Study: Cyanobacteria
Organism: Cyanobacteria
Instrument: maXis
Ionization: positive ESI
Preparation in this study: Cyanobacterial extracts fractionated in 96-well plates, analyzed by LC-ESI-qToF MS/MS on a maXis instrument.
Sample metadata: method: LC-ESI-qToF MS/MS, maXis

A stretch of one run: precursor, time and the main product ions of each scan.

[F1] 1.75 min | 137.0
116.0=100
107.0=59
90.5=29
98.0=28
127.5=27
108.5=24
99.5=19
116.5=18
117.0=15
99.0=14
79.2=12
125.0=10
91.0=9
129.0=9
110.5=8
114.5=8
96.5=8
100.5=7
115.0=7
117.7=7
101.0=7
104.9=7
108.0=7
99.0=7
118.5=7
125.0=6
126.0=6
130.5=6

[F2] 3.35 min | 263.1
263.1=100
203.1=22
261.1=19
187.1=14
193.1=11
261.1=11
242.1=10
252.1=10
151.4=10
202.1=9
252.6=9
102.0=9
186.0=9
145.1=9
204.1=9
75.9=9
210.1=9
165.1=8
174.4=8
167.0=8
136.1=8
151.5=8
231.8=8
248.3=8
263.2=8
221.1=8
235.2=8
53.4=8

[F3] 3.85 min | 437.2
437.2=100
420.2=14
183.1=12
421.2=11
227.2=11
279.9=11
355.0=10
141.8=10
360.1=10
287.1=9
293.1=9
380.9=9
161.3=9
271.9=9
367.2=9
368.6=9
138.1=8
282.9=8
437.3=8
346.5=8
367.4=8
370.3=8
396.2=8
162.1=8
169.0=8
199.0=8
272.5=8
386.9=8

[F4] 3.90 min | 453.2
453.2=100
413.3=9
179.0=9
344.9=8
357.2=8
388.9=8
381.5=8
241.1=8
453.0=8
105.1=7
383.1=7
362.9=7
321.2=7
406.1=7
284.2=7
183.1=7
370.9=7
351.9=7
137.1=6
430.0=6
272.1=6
303.1=6
413.9=6
230.1=6
283.9=6
398.4=6
237.1=6
245.1=6

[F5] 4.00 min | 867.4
453.2=100
454.2=23
437.2=11
456.2=7
455.2=7
249.2=6
716.6=5
439.2=5
451.4=5
273.2=4
251.2=4
863.4=4
234.5=4
646.7=4
226.5=4
437.2=4
470.9=4
717.7=4
768.7=4
806.2=4
434.2=4
550.8=4
245.1=3
608.7=3
665.3=3
610.7=3
693.8=3
438.2=3

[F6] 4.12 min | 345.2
345.2=100
136.0=10
345.2=9
261.0=8
229.5=8
150.1=7
261.2=7
193.1=7
247.9=7
281.2=7
309.2=7
106.9=7
135.9=7
169.0=7
170.6=7
148.0=6
209.0=6
247.1=6
141.0=6
171.1=6
213.9=6
263.1=6
293.2=6
343.2=6
137.1=6
150.1=6
256.0=6
270.1=6

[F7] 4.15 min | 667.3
345.2=100
346.2=33
347.2=11
437.2=9
398.3=8
145.0=7
250.0=7
191.1=7
177.1=7
345.2=7
346.6=7
513.9=6
148.1=6
494.3=6
619.3=6
574.7=6
630.6=6
333.0=6
203.1=6
349.3=6
211.7=5
551.8=5
150.9=5
214.6=5
363.1=5
151.1=5
438.2=5
193.1=5

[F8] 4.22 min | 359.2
359.2=100
279.1=7
219.1=6
311.1=6
331.2=5
320.4=5
359.2=5
145.9=4
204.9=4
249.2=4
315.1=4
272.1=4
191.1=4
231.1=4
357.2=4
300.9=4
220.9=4
305.1=4
169.2=4
175.1=4
259.3=4
277.6=4
298.1=4
180.9=3
281.1=3
347.1=3
149.1=3
244.4=3

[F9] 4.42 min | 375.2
375.2=100
295.2=22
373.2=18
328.7=12
289.1=12
330.8=11
135.0=11
142.0=11
293.9=11
334.0=11
276.9=11
351.9=10
137.1=10
214.9=10
251.1=10
356.9=10
76.3=10
318.9=10
334.2=10
334.3=10
345.9=10
360.2=10
140.1=9
220.9=9
292.9=9
335.2=9
154.4=9
161.0=9

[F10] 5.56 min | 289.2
289.2=100
287.3=11
220.9=10
289.1=9
258.0=8
199.1=8
228.0=7
182.0=7
191.1=7
207.1=7
265.6=7
237.9=7
217.1=6
230.8=6
237.8=6
251.1=6
288.9=6
162.9=6
201.2=6
131.8=6
213.1=6
230.1=6
145.1=5
187.2=5
269.0=5
246.9=5
266.9=5
271.2=5

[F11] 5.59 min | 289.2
289.2=100
220.9=6
70.9=5
287.1=5
166.8=5
231.9=5
289.1=5
276.2=4
163.0=4
145.1=4
158.4=4
235.4=4
272.2=4
163.1=4
222.9=4
228.9=4
259.1=4
277.4=4
149.4=4
189.0=4
287.2=4
176.9=4
90.1=4
131.1=4
231.0=4
203.2=4
206.9=4
271.5=4

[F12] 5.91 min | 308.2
308.2=100
264.2=10
227.9=9
297.8=7
163.1=7
153.1=7
249.0=6
308.2=6
119.1=6
193.2=6
155.1=6
262.2=6
274.0=6
230.2=6
263.3=6
248.1=6
261.1=6
234.1=6
247.2=5
294.9=5
306.2=5
182.1=5
222.0=5
306.2=5
111.1=5
147.1=5
227.6=5
305.2=5

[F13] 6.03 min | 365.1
365.1=100
363.3=39
365.3=3
243.1=2
227.0=2
192.9=1
364.8=1
281.2=1
236.1=1
279.9=1
311.7=1
149.9=1
291.2=1
363.2=1
93.1=1
295.3=1
363.1=1

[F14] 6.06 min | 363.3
363.3=100
361.2=2
159.0=1
361.2=1
282.9=1
244.1=1
79.9=1
80.1=1
115.9=1
119.9=1
348.4=1
135.0=1
175.1=1
270.9=1
321.0=1
348.9=1
243.2=1
190.1=1
228.1=1
357.2=1
72.0=1
95.1=1
257.0=1
131.1=1
243.1=1
268.9=1
177.1=1
236.9=1

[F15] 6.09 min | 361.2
359.2=100
317.9=92
361.2=92
222.9=77
61.5=74
141.0=74
359.1=71
361.2=71
173.7=68
282.9=65
226.9=64
361.2=62
245.1=61
155.4=59
159.0=59
353.0=59
163.1=58
320.9=58
129.1=56
135.7=56
294.2=56
176.6=55
197.5=55
277.1=55
335.9=55
266.9=53
338.8=53

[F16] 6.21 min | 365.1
365.1=100
363.3=35
365.3=5
159.0=5
291.2=4
286.3=4
107.5=4
268.3=3
226.9=3
340.1=3
152.9=3
193.1=3
330.4=3
365.3=3
310.5=3
261.0=3
303.2=3
138.0=3
269.7=3
364.8=3
289.1=3
157.6=3
275.2=3
300.4=3
356.4=3
155.1=3
207.5=3
281.8=3

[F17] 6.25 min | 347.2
347.2=100
345.2=11
267.2=8
324.7=6
335.0=6
167.0=5
347.1=5
312.3=5
307.3=5
300.1=4
219.2=4
269.2=4
108.6=4
271.5=4
135.5=4
300.9=4
329.2=4
122.1=4
137.1=4
211.1=4
286.9=4
302.9=4
208.1=4
263.1=4
313.4=4
269.2=4
289.4=4
294.9=4

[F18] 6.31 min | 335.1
335.1=100
280.1=6
280.8=5
187.1=5
259.1=5
297.2=5
310.9=5
63.8=4
259.1=4
258.3=4
155.1=4
161.0=4
251.9=4
79.7=4
187.1=4
220.9=4
178.3=4
291.2=4
153.2=3
183.2=3
233.9=3
296.2=3

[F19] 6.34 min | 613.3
335.1=100
301.1=24
336.1=22
337.1=4
302.1=3

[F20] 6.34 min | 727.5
727.5=100
723.3=11
303.1=11
453.5=11
301.1=10
656.7=9
447.3=9
337.2=9
451.2=9
453.2=9
604.5=8
685.0=8
727.6=8
127.7=8
407.9=8
634.8=8
335.1=8
414.3=8
663.3=8
727.3=8
277.2=8
418.2=8
454.9=8
372.2=7
641.4=7
388.9=7
413.3=7
450.2=7

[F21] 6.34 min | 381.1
301.1=100
302.1=27
303.1=11
381.1=7
279.1=6
275.3=5
74.3=5
119.4=4
135.1=4
193.1=4
286.3=4
259.9=4
300.9=4
303.2=4
307.2=4
379.2=4
148.0=4
189.0=4
187.0=4
282.9=3
301.2=3
319.2=3
137.1=3
145.9=3
267.1=3
307.0=3
337.2=3
364.1=3

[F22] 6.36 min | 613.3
335.1=100
301.1=28
336.1=26
337.1=7
302.1=4
303.1=3

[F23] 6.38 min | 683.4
683.4=100
301.1=21
381.2=7
403.2=7
601.9=7
605.1=6
404.3=6
427.1=6
555.3=6
642.7=6
227.0=6
520.3=6
347.2=6
360.2=6
403.2=6
407.2=6
409.1=6
221.1=6
361.2=6
408.2=6
450.0=6
524.1=6
408.9=6
186.1=5
381.1=5
406.8=5
555.8=5
159.0=5

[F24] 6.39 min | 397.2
301.1=100
397.2=18
302.1=12
262.9=10
342.1=9
369.2=9
212.0=9
263.1=9
289.3=9
222.0=8
313.5=8
179.1=8
229.0=7
319.3=7
283.3=7
358.6=6
166.2=6
310.2=6
397.3=6
137.8=6
250.0=6
288.9=6
319.1=6
112.7=5
211.0=5
277.1=5
395.2=5

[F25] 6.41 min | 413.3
301.1=100
302.1=24
411.1=16
413.3=15
274.9=10
371.2=10
201.2=9
227.2=9
284.2=9
289.9=9
345.5=9
389.1=9
371.1=8
392.3=8
144.1=8
285.1=8
288.9=8
335.1=8
257.1=8
316.2=8
388.3=8
302.6=7
221.1=7
342.9=7
217.0=7
240.9=7
388.9=7
133.1=7

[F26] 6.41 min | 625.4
301.1=100
302.1=22
347.2=13
348.2=5
348.3=4
303.1=4
349.2=3
360.9=3
208.5=3
350.1=3
93.0=2
259.1=2
270.9=2
463.8=2
347.3=2
468.2=2
164.1=2
166.1=2
225.4=2
303.4=2
351.1=2
356.8=2
165.1=2
461.9=2

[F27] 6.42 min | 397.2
301.1=100
302.1=20
297.1=11
395.2=8
397.2=8
355.2=7
183.6=7
299.2=7
245.2=7
395.1=6
391.2=6
231.1=6
359.1=6
371.5=6
376.2=6
252.6=5
321.2=5
290.7=5
119.4=5
231.0=5
77.7=5
193.0=5
207.1=5
245.1=5
315.2=5
128.2=5
273.2=5
337.1=5

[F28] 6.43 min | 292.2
292.2=100
277.1=18
262.1=15
208.1=6
250.1=6
263.1=5
160.1=5
234.1=5
274.2=5
222.1=5
234.1=5
215.0=4
233.1=4
236.1=4
291.9=4
102.3=4
276.1=4
198.1=3
264.1=3
47.3=3
161.4=3
181.1=3
196.1=3
232.1=3
168.3=3
69.3=3
170.1=3
172.9=3

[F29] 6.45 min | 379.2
301.1=100
302.1=26
379.2=17
291.2=6
191.1=6
263.2=6
363.1=5
249.1=5
361.2=5
284.7=4
303.1=4
235.1=4
149.0=4
275.2=4
85.9=4
252.1=3
195.1=3
220.1=3
297.6=3
290.2=3
98.3=3
337.2=3
50.5=3
182.5=3
161.5=3
247.1=3
83.3=3
117.0=3

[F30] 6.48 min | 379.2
301.1=100
379.2=38
302.1=24
291.2=10
191.1=9
377.2=5
361.2=4
362.2=3
263.2=2
194.1=2
303.1=2
249.1=2
235.1=2

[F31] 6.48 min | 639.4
639.4=100
301.1=13
357.2=8
365.3=7
639.7=7
359.2=7
361.2=6
218.9=6
259.1=6
364.3=6
335.1=5
629.7=5
199.1=5
302.1=5
639.0=5
363.2=5
361.2=5
639.5=5
188.1=4
279.1=4
365.1=4
365.3=4
398.9=4
480.7=4
219.5=4
287.1=4
364.2=4
134.0=4

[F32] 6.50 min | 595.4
595.4=100
317.1=15
315.2=5
301.1=5
318.1=4
302.1=3
595.2=3
319.2=3
319.1=3
317.2=2
215.1=2
289.1=2
394.2=2
539.3=2
155.1=2
509.3=2
433.8=2
528.8=2
530.3=2
588.8=2
60.4=2
313.2=2
427.8=2
442.8=2
205.1=2
320.2=2
321.2=2
593.3=2

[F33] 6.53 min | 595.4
595.4=100
317.1=11
301.1=8
318.1=5
319.2=4
319.2=4
263.1=3
315.2=3
302.1=3
391.7=3
184.1=3
295.2=3
469.2=3
271.1=3
356.3=2
127.0=2
480.9=2
510.3=2
593.2=2
93.9=2
203.1=2
325.0=2
411.2=2
595.6=2
325.2=2
540.6=2
233.1=2
318.2=2

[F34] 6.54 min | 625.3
301.1=100
302.1=35
347.2=20
349.2=12
343.2=7
195.4=6
348.2=6
242.3=6
299.6=5
303.2=5
220.5=5
211.9=5
300.9=5
301.1=5
345.2=4
287.1=4
351.2=4
427.1=4
538.8=4
57.5=4
242.8=4
189.5=4
317.1=4
346.2=4
559.8=4
611.4=4
174.5=4
286.9=4

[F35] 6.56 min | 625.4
301.1=100
302.1=32
347.2=12
303.1=7
349.2=6
419.3=6
348.2=6
189.0=5
347.3=5
133.1=5
127.2=5
163.1=5
96.1=5
74.4=5
186.1=5
350.2=5
351.1=4
266.4=4
427.3=4
250.8=4
276.1=4
447.7=4
137.3=4
221.3=4
299.2=4
336.3=4
522.4=4
569.3=4

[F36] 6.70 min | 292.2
292.2=100
290.2=64
262.1=7
248.1=7
233.1=6
204.1=6
246.1=6
264.2=5
264.1=5
277.2=5
274.1=5
234.1=4
249.1=4
275.1=4
232.1=4
219.1=4
260.1=4
227.0=4
176.5=3
206.1=3
236.1=3
193.9=3
233.1=3
278.2=3
60.9=3
197.0=3
270.9=3
136.7=3

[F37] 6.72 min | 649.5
649.5=100
365.2=10
415.2=10
455.3=9
418.2=9
379.0=9
375.2=9
368.2=8
317.2=8
332.2=8
566.3=8
559.8=8
613.3=8
370.2=8
297.2=7
517.8=7
526.8=7
646.1=7
325.2=7
581.3=7
222.9=7
223.1=7
473.2=7
526.9=7
528.8=7
288.9=7
364.1=7
387.1=7

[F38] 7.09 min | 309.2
309.2=100
309.1=14
107.1=9
276.3=9
77.5=9
207.2=9
125.1=8
151.0=8
173.1=8
232.2=8
249.1=8
205.2=8
207.6=8
124.0=7
191.1=7
243.0=7
309.2=7
135.1=7
208.6=7
213.0=7
284.2=7
153.1=7
286.9=7
109.1=7
111.1=7
176.0=7
286.1=6
93.9=6

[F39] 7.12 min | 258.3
258.3=100
236.6=9
256.3=9
236.9=7
194.1=7
242.0=7
75.2=7
142.2=6
204.1=6
217.9=6
68.3=6
201.1=6
208.9=6
157.1=6
223.1=6
254.9=6
98.1=5
105.1=5
193.7=5
194.6=5
248.2=5
210.2=5
140.1=5
178.9=5
253.2=5
241.2=5
149.1=5
191.2=5

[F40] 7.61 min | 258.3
258.3=100
221.1=12
108.0=8
179.0=7
207.2=7
211.1=7
216.9=7
258.0=7
175.9=6
256.3=6
84.8=6
120.7=6
223.1=6
236.1=6
178.2=6
180.1=6
131.1=6
75.5=6
189.0=6
204.8=6
217.9=6
102.5=6
164.2=6
191.9=6
200.9=6
49.6=5
177.2=5
241.1=5

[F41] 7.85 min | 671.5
347.3=100
348.3=31
671.4=19
344.2=11
349.2=10
347.2=9
331.2=9
282.2=9
83.1=8
287.1=8
333.1=8
366.3=8
205.1=8
363.2=8
643.8=8
505.2=8
544.7=8
586.3=8
86.3=8
345.2=7
432.3=7
346.3=7
400.8=7
578.7=7
135.0=7
346.2=7
353.2=7
376.2=7

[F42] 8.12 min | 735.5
345.2=100
346.2=32
735.5=14
347.2=8
249.1=4
244.6=4
313.0=3
365.3=3
199.1=3
275.5=3
413.3=3
415.2=3
389.2=3
228.9=3
345.1=3
103.3=3
243.0=3
460.8=3
255.2=3
574.2=3
142.6=3
160.1=3
180.1=3
205.1=3
301.1=3
306.5=3
363.2=3
662.2=3

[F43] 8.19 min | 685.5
345.2=100
346.2=31
363.2=11
347.2=11
361.2=9
364.3=5
321.2=4
298.9=4
344.9=4
685.4=4
275.2=3
128.8=3
190.1=3
211.7=3
215.2=3
682.5=3
259.9=3
78.6=3
188.1=3
594.8=3
345.8=2
362.3=2
198.3=2
204.5=2
349.3=2
374.2=2
343.3=2
362.2=2

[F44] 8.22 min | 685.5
345.2=100
346.2=38
361.2=13
227.0=8
387.2=8
363.2=7
347.2=7
361.2=7
364.2=7
685.4=7
276.3=6
243.6=6
205.2=6
321.2=6
104.5=5
682.4=5
387.3=5
233.2=5
135.7=5
362.2=5
334.7=4
258.1=4
683.4=4
235.1=4
183.2=4
266.2=4
614.9=4
274.2=4

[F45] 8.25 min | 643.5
345.2=100
321.2=43
346.2=22
154.3=10
189.1=9
248.1=9
220.9=9
245.2=9
264.9=9
110.0=9
159.0=9
277.1=9
234.4=8
278.2=8
301.1=8
347.2=8
600.4=8
640.5=8
343.2=8
348.3=8
134.1=8
194.1=8
347.3=8
319.3=8
341.2=8
350.3=8
532.8=8
175.6=7

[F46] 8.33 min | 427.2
427.2=100
227.0=32
427.3=20
425.3=19
159.0=17
301.1=15
359.3=12
288.9=10
349.3=10
105.1=10
345.2=10
371.2=10
413.2=10
203.1=9
303.1=9
410.2=9
294.9=9
350.1=9
84.9=9
347.2=9
288.0=8
215.1=8
404.3=8
201.1=8
223.1=8
234.2=8
385.2=8
138.1=8

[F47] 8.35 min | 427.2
427.2=100
425.3=97
427.3=31
288.9=28
301.1=16
220.9=15
384.2=14
227.0=14
349.3=12
427.4=12
302.1=10
348.3=10
368.2=9
226.6=8
378.2=8
424.5=8
427.2=8
161.1=8
225.5=8
333.5=8
331.3=8
375.6=8
396.0=8
416.7=8
97.1=8
390.7=8
48.9=7
165.1=7

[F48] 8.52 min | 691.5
347.3=100
691.5=37
346.2=29
345.2=23
348.3=20
349.3=14
365.3=13
335.8=11
364.2=11
226.9=11
342.6=10
143.2=10
423.2=10
609.8=10
191.1=9
351.0=9
591.4=9
151.1=9
338.8=9
347.1=9
499.2=9
509.8=9
554.2=9
648.8=9
388.2=8
413.3=8
492.3=8
223.8=8

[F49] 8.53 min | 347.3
347.3=100
345.2=70
347.2=7
345.2=6
307.2=4
302.1=4
289.1=3
303.2=3
301.1=2
303.2=2
347.1=2
229.6=2
106.5=2
81.5=2
318.0=2
249.1=2
142.1=2
276.1=2
320.1=2
209.2=1
166.1=1
188.4=1
229.0=1
291.4=1
304.8=1
192.9=1
123.1=1
257.3=1

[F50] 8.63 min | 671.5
347.3=100
348.3=49
345.2=18
349.3=13
345.2=10
176.0=10
415.3=9
241.2=8
534.8=8
351.1=8
522.3=8
448.2=8
95.1=7
325.2=7
143.2=7
335.7=7
654.3=7
226.9=7
305.2=7
591.4=7
215.2=7
331.3=7
375.2=6
430.9=6
343.2=6
364.3=6
365.3=6
105.1=6

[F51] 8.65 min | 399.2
399.2=100
399.3=10
301.1=8
321.2=8
343.2=7
397.2=6
318.0=6
305.2=5
323.2=5
159.0=5
311.2=5
358.1=5
358.9=5
331.3=5
127.0=5
279.2=4
352.1=4
137.1=4
288.9=4
266.1=4
359.2=4
125.1=4
157.9=4
76.6=4
336.5=4
307.9=4
367.2=4
120.1=4
